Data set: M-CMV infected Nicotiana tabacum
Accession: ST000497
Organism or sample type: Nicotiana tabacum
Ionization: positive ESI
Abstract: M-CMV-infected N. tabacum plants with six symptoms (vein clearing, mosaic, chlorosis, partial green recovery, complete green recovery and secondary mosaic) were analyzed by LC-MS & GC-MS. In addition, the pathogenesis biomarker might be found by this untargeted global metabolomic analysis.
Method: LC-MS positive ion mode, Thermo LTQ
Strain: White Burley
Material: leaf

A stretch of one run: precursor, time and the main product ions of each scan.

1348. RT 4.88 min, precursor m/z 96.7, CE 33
strong (>30%): 97.0
weak (<5%): 68.9

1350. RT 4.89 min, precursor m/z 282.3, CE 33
strong (>30%): 250.3
medium (5-30%): 251.2

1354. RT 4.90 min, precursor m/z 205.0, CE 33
strong (>30%): 186.0 187.1
medium (5-30%): 148.9 169.2 170.1 188.0
weak (<5%): 172.1 173.0

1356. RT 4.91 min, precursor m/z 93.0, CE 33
strong (>30%): 60.9 93.0
weak (<5%): 74.9

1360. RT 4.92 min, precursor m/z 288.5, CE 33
strong (>30%): 269.3 270.4
medium (5-30%): 88.0 106.0 199.1 203.0 213.2 227.3 229.3 231.2 243.1 244.2 245.2 271.4
weak (<5%): 102.0 135.1 145.1 149.1 159.2 161.1 163.0 173.1 185.2 187.1 189.2 217.3 228.6 230.4

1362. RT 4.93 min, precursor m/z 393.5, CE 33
strong (>30%): 361.3
medium (5-30%): 362.5

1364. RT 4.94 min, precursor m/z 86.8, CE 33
strong (>30%): 87.0
weak (<5%): 69.0

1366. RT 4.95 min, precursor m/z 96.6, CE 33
strong (>30%): 95.9 97.0

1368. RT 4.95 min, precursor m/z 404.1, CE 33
strong (>30%): 387.2
weak (<5%): 281.1 369.3

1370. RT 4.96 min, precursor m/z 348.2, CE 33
strong (>30%): 213.1
medium (5-30%): 195.1 212.5 295.3 312.9
weak (<5%): 173.1 285.4

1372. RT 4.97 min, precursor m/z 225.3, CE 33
strong (>30%): 99.9
medium (5-30%): 101.1 143.1 207.1
weak (<5%): 83.0

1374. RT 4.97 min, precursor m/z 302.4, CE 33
strong (>30%): 284.4
medium (5-30%): 101.9 105.9 258.4 285.4
weak (<5%): 88.0

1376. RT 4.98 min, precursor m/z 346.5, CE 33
strong (>30%): 284.4
medium (5-30%): 285.4 328.4
weak (<5%): 240.3 329.4

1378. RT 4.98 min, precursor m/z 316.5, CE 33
strong (>30%): 106.0 298.5
medium (5-30%): 135.0 280.3 299.4
weak (<5%): 107.0 136.1 272.2 281.4

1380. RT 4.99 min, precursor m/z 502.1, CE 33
strong (>30%): 287.2 305.2
medium (5-30%): 269.4 449.4 467.3 483.6 484.6
weak (<5%): 173.1 189.3 191.3 199.1 203.3 213.2 219.3 227.2 229.4 240.4 257.4 259.2 395.5 413.0 431.5 433.5 455.4 469.4 471.3 482.6 485.5

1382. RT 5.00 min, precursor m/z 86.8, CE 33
strong (>30%): 86.9
weak (<5%): 68.9

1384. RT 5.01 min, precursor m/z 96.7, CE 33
strong (>30%): 96.9
weak (<5%): 69.0

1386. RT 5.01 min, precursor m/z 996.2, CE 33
strong (>30%): 376.1 489.3 588.4 731.5 884.7 903.0 917.5 918.3 955.2 956.1
medium (5-30%): 504.4 589.5 732.7 751.4 784.0 834.3 852.5 855.7 856.7 868.9 873.2 877.8 885.6 910.7 919.0 927.2 948.8 956.9

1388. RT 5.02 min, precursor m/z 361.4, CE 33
strong (>30%): 219.2 343.3
medium (5-30%): 220.3 298.4 344.4
weak (<5%): 283.3 302.3 312.6 315.2 325.4

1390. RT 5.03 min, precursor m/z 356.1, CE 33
strong (>30%): 197.1 338.3
medium (5-30%): 161.1 195.1 303.2 320.6 321.4 336.4 337.6
weak (<5%): 179.1 267.3 285.2 310.4 323.4 339.3

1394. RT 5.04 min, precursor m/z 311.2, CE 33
strong (>30%): 255.1 293.1
medium (5-30%): 237.1

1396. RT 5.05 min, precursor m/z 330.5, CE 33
strong (>30%): 312.5
medium (5-30%): 105.9 286.3 294.2 313.5
weak (<5%): 102.0 268.4

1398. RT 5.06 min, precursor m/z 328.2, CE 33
strong (>30%): 275.2 293.2
weak (<5%): 309.3 310.3

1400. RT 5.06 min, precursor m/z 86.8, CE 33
strong (>30%): 86.8
weak (<5%): 57.0 59.1 69.0

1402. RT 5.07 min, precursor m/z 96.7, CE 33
strong (>30%): 96.9
weak (<5%): 54.9

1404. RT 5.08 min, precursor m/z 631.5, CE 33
strong (>30%): 469.4
medium (5-30%): 470.5
weak (<5%): 381.4

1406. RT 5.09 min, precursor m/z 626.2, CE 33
strong (>30%): 429.1
medium (5-30%): 239.0 340.6 341.2 428.4 464.2
weak (<5%): 253.2

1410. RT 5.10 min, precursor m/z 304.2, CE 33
strong (>30%): 285.2 287.0
medium (5-30%): 161.1 163.1 175.2 199.1 205.2 227.1 229.1 243.3 245.2 247.2 257.2 267.1 268.2 286.3
weak (<5%): 121.1 165.2 177.2 181.2 193.1 201.2 203.2 215.2 225.3 241.3 258.3 275.2

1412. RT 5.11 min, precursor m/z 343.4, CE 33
strong (>30%): 220.2 325.2
medium (5-30%): 134.0 135.1 189.1 221.2 275.2 284.4 307.2 311.2 313.3 324.2 326.2
weak (<5%): 191.2 216.8 222.3 244.6 245.2 283.5 296.3 297.3 299.2 300.4 312.3 327.5

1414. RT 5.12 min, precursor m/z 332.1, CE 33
strong (>30%): 314.9
medium (5-30%): 148.9 314.1

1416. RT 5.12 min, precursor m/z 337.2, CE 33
strong (>30%): 301.2 318.5 319.1
medium (5-30%): 118.9 183.3 190.7 201.1 234.8 242.2 245.6 250.3 266.4 267.9 269.1 277.2 283.3 287.5 290.3 291.2 294.6 303.4 305.0 306.2 309.5 320.3 322.9 327.4 328.6

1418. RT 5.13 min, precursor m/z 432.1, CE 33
strong (>30%): 415.2

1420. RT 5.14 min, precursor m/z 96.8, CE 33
strong (>30%): 97.0
weak (<5%): 69.0

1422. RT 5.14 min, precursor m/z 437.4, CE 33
strong (>30%): 303.2
medium (5-30%): 304.3 418.7 419.3
weak (<5%): 243.2 377.1 391.2 407.4

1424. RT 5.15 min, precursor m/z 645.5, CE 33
strong (>30%): 483.4
medium (5-30%): 484.4
weak (<5%): 381.3 395.4

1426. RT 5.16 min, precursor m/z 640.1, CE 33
strong (>30%): 443.0
medium (5-30%): 253.0 340.9 355.1 442.3
weak (<5%): 239.1 354.5 478.2

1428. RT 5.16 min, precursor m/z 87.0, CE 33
strong (>30%): 86.9
weak (<5%): 68.9

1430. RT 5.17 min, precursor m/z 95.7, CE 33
strong (>30%): 95.8
weak (<5%): 66.9

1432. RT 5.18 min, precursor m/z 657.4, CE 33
strong (>30%): 495.4
medium (5-30%): 393.2 496.4

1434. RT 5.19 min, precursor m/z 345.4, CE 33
strong (>30%): 327.2
medium (5-30%): 247.2 303.4 309.3 328.3
weak (<5%): 219.1 256.4 271.2 277.1 284.2 312.3

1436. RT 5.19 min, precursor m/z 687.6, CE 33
strong (>30%): 483.4
medium (5-30%): 484.4
weak (<5%): 381.3 395.3

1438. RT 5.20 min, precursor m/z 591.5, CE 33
strong (>30%): 428.5 429.4
medium (5-30%): 165.1 205.0 261.2 299.2 313.6 412.6 441.6 499.0 505.2 506.6 522.8 523.6 530.3 531.5 532.6 544.7 545.6 553.7 554.5 558.5 559.5 572.2 573.1 574.1 575.8
weak (<5%): 521.9

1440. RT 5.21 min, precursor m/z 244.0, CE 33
strong (>30%): 191.0 225.9
medium (5-30%): 153.1 208.1 209.3 225.0 227.1
weak (<5%): 151.2 198.2 211.0 214.9

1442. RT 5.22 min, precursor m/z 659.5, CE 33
strong (>30%): 497.4
medium (5-30%): 395.3 498.4
weak (<5%): 557.4

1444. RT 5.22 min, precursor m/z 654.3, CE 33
strong (>30%): 457.1
medium (5-30%): 253.0 355.0 456.4
weak (<5%): 492.4

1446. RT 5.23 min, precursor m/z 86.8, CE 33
strong (>30%): 86.9
medium (5-30%): 86.0

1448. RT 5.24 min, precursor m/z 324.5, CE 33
strong (>30%): 305.4 306.4
medium (5-30%): 100.0 112.9 207.3 221.2 239.3 244.2 261.4 262.3 280.4 286.3 287.3 288.4 307.4
weak (<5%): 128.1 218.3 220.3 222.3 225.2 235.2 245.4 250.3 258.4 259.3 277.3 289.4 304.5

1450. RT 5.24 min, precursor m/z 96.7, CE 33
strong (>30%): 97.0
weak (<5%): 55.0

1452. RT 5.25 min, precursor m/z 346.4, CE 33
strong (>30%): 327.5
medium (5-30%): 159.4 191.1 199.5 210.0 216.2 221.3 226.7 240.3 241.2 242.6 247.3 256.0 277.3 279.0 286.3 291.0 303.1 310.4 311.4 314.3 317.6 319.3 328.4 329.4 346.5
weak (<5%): 198.3 300.2

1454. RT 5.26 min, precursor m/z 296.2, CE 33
strong (>30%): 167.1 222.7
medium (5-30%): 222.0 227.0 278.9
weak (<5%): 277.3 278.2

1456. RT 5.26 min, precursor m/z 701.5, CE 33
strong (>30%): 497.4
medium (5-30%): 395.3 498.3
weak (<5%): 599.4 683.3
